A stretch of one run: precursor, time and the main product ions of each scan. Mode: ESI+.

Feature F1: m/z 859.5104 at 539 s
mz	87.0446	89.0602	91.0579	95.0163	103.0757	104.0791	117.0914	133.0860	147.0470	147.1015	225.0428	285.0087	348.1809	507.3304	681.3705	682.3760	859.5074
Abundance	4.9	11.7	4.4	9.6	100.0	5.8	3.5	7.1	8.6	21.8	5.1	3.3	5.3	4.5	5.4	3.1	90.3

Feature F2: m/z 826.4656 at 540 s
mz	87.0446	89.0602	91.0579	95.0163	103.0758	104.0790	133.0877	147.0472	147.1015	225.0429	285.0097	299.0616
Abundance	3.6	10.5	4.2	6.3	100.0	4.9	5.3	8.2	20.7	5.9	3.3	3.8

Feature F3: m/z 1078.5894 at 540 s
mz	87.0447	89.0602	95.0174	103.0757	104.0803	117.0912	133.0861	147.0471	147.1015	167.0554	225.0426	299.0617	300.0623
Abundance	4.6	12.7	5.4	100.0	6.5	4.6	6.6	5.8	21.3	8.2	5.2	7.8	3.9

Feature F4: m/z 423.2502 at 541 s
mz	103.0769	116.9721	116.9846	131.0003	145.0157	158.9950	170.9952	173.0108	174.9902	176.9880	177.0081	181.0548	185.0108	187.0291	189.0057	191.0040	191.0240	195.0708	199.0291	203.0243	341.1989	359.2088	360.2119	361.2052	377.2198	378.2222	379.2143	395.2297
Abundance	43.8	27.9	23.9	23.0	23.6	29.7	16.2	52.8	75.1	21.6	49.1	22.2	25.1	22.8	86.4	21.9	21.1	16.6	20.3	27.9	28.2	100.0	24.1	30.8	67.2	15.7	19.2	21.3

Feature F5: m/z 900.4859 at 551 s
mz	87.0445	89.0602	91.0578	95.0164	103.0757	104.0790	115.0756	117.0912	133.0860	147.0471	147.1015	149.0446	167.0554	191.0732	225.0427	237.0788	299.0615	300.0623
Abundance	4.4	10.7	3.6	4.8	100.0	5.1	3.9	3.9	6.3	9.0	24.7	4.6	14.4	3.7	5.9	3.7	16.9	4.6

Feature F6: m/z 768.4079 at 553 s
mz	87.0446	89.0602	95.0163	103.0757	104.0790	133.0860	147.0472	147.1015	149.0448	167.0554	191.0733	207.0866	225.0428	237.0790	299.0615	300.0620	311.0971
Abundance	3.1	6.3	3.3	100.0	5.0	3.1	8.7	24.6	3.6	11.8	3.9	3.6	5.6	5.9	12.8	3.4	4.2

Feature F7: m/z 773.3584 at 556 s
mz	87.0445	89.0602	91.0579	95.0163	103.0757	104.0790	133.0859	145.0679	147.0471	147.1015	167.0553	195.0502	225.0425	285.0102	299.0608	773.3602
Abundance	2.4	7.4	2.7	5.9	57.0	3.5	4.3	2.5	7.2	12.7	1.9	1.8	3.0	1.9	2.8	100.0

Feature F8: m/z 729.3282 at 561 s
mz	87.0446	89.0603	91.0579	95.0164	103.0758	104.0789	117.0912	133.0860	145.0679	147.0472	147.1015	191.0735	225.0428	285.0099	299.0615	309.2780	729.3340
Abundance	3.1	9.0	3.4	7.7	63.8	3.2	2.1	5.8	2.9	8.5	13.9	1.9	3.5	2.6	2.6	2.9	100.0

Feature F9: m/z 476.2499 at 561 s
mz	83.0506	89.0610	90.9777	103.0765	111.0456	155.0703	156.0750	173.0809	200.2372	201.2434	217.1105	389.1879	433.2072	434.2091
Abundance	3.0	4.4	5.2	3.8	15.0	100.0	4.6	26.0	40.5	4.8	18.1	10.2	91.2	20.6

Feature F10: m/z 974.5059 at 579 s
mz	87.0445	89.0602	91.0578	95.0163	103.0758	104.0802	115.0756	117.0913	133.0861	147.0472	147.1015	167.0554	191.0733	221.0877	225.0426	237.0790	239.0950	240.0955	285.0089	299.0612
Abundance	4.2	10.4	5.9	5.2	100.0	4.6	4.1	4.2	5.0	10.0	23.5	8.5	3.9	3.2	4.6	3.3	18.1	3.4	3.2	11.1

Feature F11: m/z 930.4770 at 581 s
mz	87.0445	89.0602	91.0579	95.0163	103.0757	104.0790	115.0756	117.0911	133.0860	147.0471	147.1015	167.0553	191.0733	225.0427	237.0789	239.0948	299.0613
Abundance	4.1	8.3	4.9	5.3	100.0	4.7	3.3	3.7	4.7	10.7	24.5	7.6	4.1	4.5	3.7	16.7	10.2

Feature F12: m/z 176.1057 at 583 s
mz	82.0531	83.0608	93.0452	94.0530	95.0609	96.0690	97.0765	107.0607	108.0564	108.0685	109.0766	110.0717	120.0558	122.0715	134.0713	135.0669	135.0792	136.0742	136.0862	137.0822	137.0946	148.0868	149.0823	150.1024	153.0895	161.0822	176.1058
Abundance	31.7	4.7	9.1	16.3	23.4	3.8	4.3	3.4	4.3	8.7	4.8	5.5	6.8	6.5	52.1	14.2	100.0	7.5	15.2	6.6	3.4	3.3	6.1	3.4	7.1	8.6	62.1

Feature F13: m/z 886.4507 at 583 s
mz	87.0446	89.0602	91.0578	95.0164	103.0757	104.0791	115.0756	133.0859	147.0471	147.1015	159.1015	167.0553	191.0734	195.0533	225.0428	237.0789	239.0949	240.0960	299.0615
Abundance	3.8	7.6	5.3	4.8	100.0	4.6	3.4	3.9	11.3	22.5	3.2	6.7	4.0	3.1	4.3	4.5	13.9	3.1	10.2

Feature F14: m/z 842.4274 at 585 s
mz	87.0445	89.0602	91.0579	95.0164	103.0757	104.0790	115.0757	133.0858	147.0471	147.1015	167.0553	225.0427	237.0790	239.0947	299.0612
Abundance	3.7	7.0	4.7	4.4	100.0	5.1	3.1	3.4	8.7	23.6	6.3	4.8	6.0	11.6	9.0

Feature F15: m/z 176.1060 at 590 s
mz	82.0531	83.0610	93.0452	94.0531	95.0609	97.0765	107.0607	108.0564	108.0686	109.0767	110.0717	120.0558	122.0715	134.0713	135.0792	136.0741	136.0859	137.0821	148.0867	149.0822	150.1024	153.0896	161.0820	176.1058
Abundance	33.2	4.3	8.3	14.8	22.7	4.1	3.4	3.5	8.7	4.3	4.9	5.9	7.0	52.5	100.0	6.6	13.8	5.4	3.2	4.6	3.3	7.1	8.2	63.3

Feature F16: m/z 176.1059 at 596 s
mz	81.0452	82.0531	83.0610	93.0452	94.0530	95.0608	96.0689	97.0765	107.0606	108.0563	108.0685	109.0766	110.0716	120.0557	122.0714	134.0713	135.0791	136.0742	136.0862	137.0822	137.0946	148.0868	149.0823	150.1024	153.0895	161.0819	176.1058
Abundance	3.5	36.7	5.7	9.1	15.7	26.0	3.2	4.5	4.0	4.1	10.0	4.6	5.6	7.4	7.1	53.1	100.0	7.3	14.6	6.5	3.4	4.2	5.9	3.7	7.0	10.0	65.3

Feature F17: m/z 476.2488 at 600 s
mz	85.0771	111.0459	127.0764	129.0559	155.0701	156.0756	173.0809	200.2370	201.2406	217.1101	389.1873	433.2063	434.2108	435.2241
Abundance	4.0	9.0	3.2	4.9	95.4	8.4	18.6	100.0	25.9	14.1	10.7	74.4	20.2	3.1

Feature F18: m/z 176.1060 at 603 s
mz	81.0452	82.0531	83.0610	93.0452	94.0530	95.0609	96.0689	97.0765	107.0607	108.0566	108.0685	109.0767	110.0717	120.0558	122.0715	134.0713	135.0792	136.0742	136.0860	137.0821	137.0945	148.0869	149.0822	150.1026	153.0896	161.0820	176.1055
Abundance	3.1	37.7	5.2	11.4	20.1	26.8	4.0	4.3	4.1	3.8	11.2	4.4	6.5	8.7	6.5	64.1	100.0	7.7	16.4	6.8	3.5	4.0	6.1	3.5	6.5	10.8	57.6

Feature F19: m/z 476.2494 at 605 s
mz	111.0455	116.1448	155.0702	156.0748	173.0834	200.2372	201.2407	217.1072	389.1874	433.2061	434.2105
Abundance	10.3	3.1	87.9	6.2	20.5	100.0	23.9	15.1	12.9	67.1	17.3

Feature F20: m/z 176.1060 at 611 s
mz	81.0453	82.0531	83.0610	93.0452	94.0531	95.0608	96.0690	97.0765	107.0607	108.0565	108.0685	109.0768	110.0716	120.0558	122.0715	134.0713	135.0670	135.0792	136.0744	136.0863	137.0823	137.0947	148.0866	149.0820	150.1026	153.0896	161.0820	176.1060
Abundance	3.8	40.6	6.0	10.8	18.8	30.6	4.4	5.7	4.8	4.6	12.6	4.9	7.6	8.2	8.1	62.9	15.8	100.0	10.3	17.9	7.2	3.8	3.8	6.6	3.9	6.9	11.3	61.0

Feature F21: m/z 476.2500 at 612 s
mz	85.0773	111.0457	155.0703	156.0751	173.0833	200.2372	201.2437	202.2471	217.1074	261.1368	389.1871	433.2070	434.2085
Abundance	3.4	10.0	82.2	3.5	16.6	100.0	24.5	3.0	18.4	3.1	10.7	48.8	12.8

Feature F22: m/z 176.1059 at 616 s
mz	81.0453	82.0531	83.0610	93.0452	94.0530	95.0609	96.0689	97.0765	107.0607	108.0563	108.0685	109.0766	110.0716	120.0558	122.0715	134.0713	135.0670	135.0791	136.0743	136.0863	137.0822	137.0948	148.0866	149.0824	150.1023	153.0896	161.0820	176.1059
Abundance	3.6	34.7	5.1	9.6	14.9	27.9	3.8	5.6	4.7	4.6	9.9	5.8	7.2	7.0	9.0	54.8	15.5	100.0	10.1	18.3	7.1	5.2	4.9	6.0	3.6	6.5	10.2	66.7

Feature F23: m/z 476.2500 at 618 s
mz	83.0503	111.0454	155.0702	156.0751	173.0835	200.2373	201.2406	217.1098	389.1798	433.2074	434.2105
Abundance	3.6	6.8	69.6	6.2	16.4	100.0	19.5	10.0	11.5	56.0	16.9

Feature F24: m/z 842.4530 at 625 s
mz	87.0446	89.0602	91.0579	95.0164	103.0758	104.0792	133.0860	147.0472	147.1016	167.0556	225.0426	299.0630
Abundance	4.5	13.0	5.0	7.6	100.0	6.3	6.6	8.6	18.8	3.5	5.6	4.6

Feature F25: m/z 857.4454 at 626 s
mz	87.0447	89.0602	91.0580	95.0163	103.0757	104.0803	133.0860	147.0471	147.1015	167.0551	225.0427	299.0616
Abundance	4.4	11.7	5.4	8.7	100.0	6.1	6.2	9.3	21.1	3.3	6.1	6.0

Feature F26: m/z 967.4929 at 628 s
mz	87.0447	89.0602	91.0578	95.0164	103.0757	104.0792	117.0912	133.0876	147.0471	147.1015	167.0556	225.0426	237.0799	299.0624
Abundance	4.7	10.1	4.8	6.2	100.0	6.0	3.1	5.1	7.4	18.2	4.2	6.3	3.4	5.7

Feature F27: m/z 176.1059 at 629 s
mz	82.0531	83.0610	93.0452	94.0530	95.0609	96.0690	97.0765	108.0566	108.0685	109.0767	110.0716	120.0558	122.0715	134.0713	135.0791	136.0742	136.0858	137.0821	148.0867	149.0823	153.0895	161.0820	176.1058
Abundance	34.6	5.0	9.3	14.6	24.7	3.3	3.5	3.2	9.5	3.7	5.3	7.6	6.1	51.6	100.0	6.2	12.5	5.3	3.2	5.2	7.1	9.7	62.4

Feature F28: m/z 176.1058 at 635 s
mz	81.0453	82.0531	83.0610	93.0452	94.0530	95.0609	96.0690	97.0765	107.0607	108.0563	108.0685	109.0767	110.0716	120.0558	122.0715	134.0713	135.0791	136.0742	136.0861	137.0821	137.0945	148.0868	149.0822	150.1025	153.0896	160.0867	161.0820	176.1059
Abundance	3.6	36.2	5.3	8.8	17.1	26.0	3.3	5.0	4.3	4.5	10.3	5.0	5.7	7.6	6.8	59.2	100.0	7.8	15.5	6.6	3.6	4.1	5.6	3.5	6.5	3.2	9.8	61.2

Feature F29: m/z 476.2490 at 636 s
mz	85.0770	111.0456	155.0703	156.0757	173.0811	200.2372	201.2413	217.1071	261.1377	389.1856	433.2071	434.2105
Abundance	6.2	9.4	84.5	9.3	22.5	100.0	25.3	16.9	3.8	10.2	81.2	23.6

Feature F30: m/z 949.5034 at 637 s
mz	87.0455	89.0603	91.0586	95.0174	103.0757	104.0792	133.0878	147.0471	147.1016	225.0435	299.0620
Abundance	4.3	10.4	3.3	8.0	100.0	6.3	5.3	7.5	21.3	5.7	5.2

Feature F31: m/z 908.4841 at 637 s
mz	87.0454	89.0602	91.0580	95.0173	103.0757	104.0803	117.0927	133.0860	147.0490	147.1015	195.0528	225.0430	299.0615
Abundance	4.6	12.5	4.8	7.5	100.0	4.1	3.2	7.0	6.0	21.1	3.2	7.1	4.7

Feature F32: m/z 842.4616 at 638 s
mz	89.0602	91.0580	95.0164	103.0757	104.0792	133.0860	147.0471	147.1016	225.0427	299.0670
Abundance	10.6	4.8	7.6	100.0	4.7	5.6	8.0	18.9	6.7	5.2

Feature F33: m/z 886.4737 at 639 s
mz	87.0455	89.0602	91.0587	95.0164	103.0757	104.0803	133.0878	147.0471	147.1015	167.0576	225.0466	299.0612	359.0337
Abundance	3.1	10.1	3.6	8.3	100.0	6.9	5.3	7.2	19.8	3.4	4.2	5.6	3.1

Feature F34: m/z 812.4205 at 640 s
mz	87.0455	89.0611	91.0588	95.0164	103.0758	104.0801	133.0861	147.0472	147.1015	167.0579	225.0436	227.0249	299.0663	447.3549
Abundance	3.9	11.7	3.9	6.7	100.0	3.7	6.0	9.2	18.8	3.5	7.1	3.3	4.5	3.9

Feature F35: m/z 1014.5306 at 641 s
mz	89.0602	91.0582	95.0173	103.0758	104.0792	133.0877	147.0476	147.1016	225.0433	299.0670
Abundance	10.5	4.4	5.6	100.0	4.8	4.5	5.9	16.9	4.3	4.0

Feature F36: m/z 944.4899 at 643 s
mz	87.0454	89.0602	91.0588	95.0166	103.0758	104.0791	133.0862	147.0473	147.1017	225.0429	299.0667
Abundance	3.6	11.4	4.1	5.8	100.0	5.2	5.2	7.9	16.9	5.3	4.4

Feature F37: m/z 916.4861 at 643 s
mz	87.0454	89.0611	91.0587	95.0164	103.0757	104.0802	133.0860	147.0492	147.1016	225.0463	299.0663
Abundance	4.0	11.8	4.0	6.9	100.0	4.1	6.2	4.4	14.9	5.4	3.5

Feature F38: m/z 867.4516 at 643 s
mz	87.0446	89.0602	91.0579	95.0173	103.0757	104.0803	133.0878	145.0700	147.0491	147.1015	167.0555	225.0424	299.0611
Abundance	4.7	11.0	6.2	7.4	100.0	4.9	5.8	3.0	6.9	18.3	3.9	5.3	5.1

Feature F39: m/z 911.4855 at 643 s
mz	87.0456	89.0602	91.0588	95.0164	103.0758	104.0790	133.0862	145.0699	147.0473	147.1035	167.0574	225.0466
Abundance	3.9	11.9	3.3	7.3	100.0	6.3	7.6	3.5	6.1	18.4	3.5	5.4

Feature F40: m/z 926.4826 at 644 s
mz	87.0455	89.0602	91.0580	95.0163	103.0757	104.0803	133.0879	147.0473	147.1015	167.0575	225.0435	299.0673
Abundance	3.6	10.8	5.2	6.5	100.0	6.1	4.4	7.4	17.8	3.2	4.9	3.2

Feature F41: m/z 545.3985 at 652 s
mz	200.2372	201.2407	270.3154	271.3185
Abundance	100.0	15.1	23.1	4.0

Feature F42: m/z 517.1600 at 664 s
mz	89.0607	100.0947	103.0769	134.8335	163.0292	182.1198	251.0807	255.0573	273.0643	279.8305	340.0330	361.1239	471.2299	490.1687	517.1589
Abundance	3.8	3.9	4.4	3.5	11.3	3.4	56.3	4.2	25.9	4.1	3.8	23.9	3.9	4.0	100.0

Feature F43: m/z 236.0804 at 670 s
mz	84.9604	111.0458	113.9652	119.0030	131.9757	155.0702	155.9765	156.0752	159.0694	163.0278	169.9329	173.0807	181.0403	181.0652	183.9120	185.9305	193.1001	201.9227	203.9385	213.9225	214.0890	214.9264	219.9331	229.0774	231.9331	236.0804
Abundance	9.0	6.4	5.2	5.8	4.5	42.4	7.2	5.0	5.8	19.7	21.2	9.2	4.8	4.6	17.6	5.8	7.5	22.9	17.4	100.0	17.5	7.1	10.6	5.0	15.4	49.1

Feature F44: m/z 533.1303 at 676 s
mz	116.9643	125.1079	155.0721	160.9909	169.9110	171.8497	174.1351	179.0002	219.0317	245.0125	245.0506	267.0522	271.0255	289.0374	290.0434	301.8879	315.0576	377.0889	378.0968	533.1318
Abundance	6.4	5.2	12.8	5.6	5.5	5.3	5.6	55.1	5.2	5.9	11.2	39.9	52.1	50.6	9.2	5.7	23.4	86.1	14.7	100.0

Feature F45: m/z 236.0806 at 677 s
mz	111.0458	113.9651	155.0701	155.9767	163.0299	169.9329	173.0809	181.0408	181.0650	183.9121	185.9281	193.1004	201.9225	203.9383	213.8934	213.9226	214.0864	214.9230	219.9332	226.8965	231.9369	236.0803
Abundance	5.3	5.0	20.9	4.5	11.5	18.1	6.4	4.1	3.7	18.8	6.0	4.4	23.1	21.4	4.7	100.0	6.5	8.0	9.3	3.1	16.8	27.9

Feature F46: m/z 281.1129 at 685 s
mz	84.9607	89.0602	107.0706	113.9652	131.9756	147.0573	175.0526	193.0632	193.0976	197.8927	208.8836	213.8914	215.9059	219.0763	220.0794	224.8816	226.8941	229.9064	231.8995	236.8823	237.0870	241.8877	249.9121	253.8851	254.8909	257.8799	259.8947	264.8759
Abundance	3.2	28.5	25.9	9.1	4.5	9.2	17.4	3.0	24.0	3.6	34.5	13.0	7.6	100.0	14.6	4.5	19.3	3.8	59.9	43.3	38.2	18.5	4.1	27.7	8.1	7.1	38.4	3.2

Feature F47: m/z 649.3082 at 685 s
mz	111.0454	111.9549	129.0563	155.0704	156.0759	173.0833	217.1069	436.8391	448.9844	555.3337
Abundance	8.3	4.4	6.1	100.0	6.0	23.7	34.5	4.9	5.2	5.2

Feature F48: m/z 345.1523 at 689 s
mz	86.9208	155.0723	170.9220	173.0827	217.1103	264.8740	294.8737	309.8582	322.8692	345.1520
Abundance	3.2	18.4	3.2	13.2	3.4	3.6	5.4	6.3	15.4	100.0

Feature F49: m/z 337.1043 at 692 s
mz	179.8878	269.8588	301.8502	303.8661	313.8193	313.8506	314.8572	315.8570	315.8902	331.8619	332.8318	337.1044
Abundance	5.2	5.3	8.5	11.4	6.0	17.4	7.9	6.9	10.6	9.7	8.3	100.0

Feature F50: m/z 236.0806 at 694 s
mz	111.0454	155.0703	163.0277	169.9329	173.0832	183.9120	185.9285	201.9225	203.9384	213.8939	213.9225	214.0891	214.9226	219.9330	231.9330	236.0804
Abundance	3.4	16.0	7.7	19.8	3.2	23.8	5.6	28.3	22.9	3.7	100.0	6.4	8.5	9.5	17.0	19.9

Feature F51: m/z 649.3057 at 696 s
mz	83.0503	98.9098	111.0454	155.0703	156.0755	173.0829	217.1073	280.7921
Abundance	4.4	3.9	5.6	100.0	5.3	26.4	36.2	4.6

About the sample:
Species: Homo sapiens
MS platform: Q Exactive
Preparation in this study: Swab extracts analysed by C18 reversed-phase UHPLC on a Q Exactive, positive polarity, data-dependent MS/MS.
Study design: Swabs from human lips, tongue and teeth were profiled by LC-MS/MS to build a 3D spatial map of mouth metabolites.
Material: mouth swab
Method: C18 RP-UHPLC, Q Exactive, positive mode
Project: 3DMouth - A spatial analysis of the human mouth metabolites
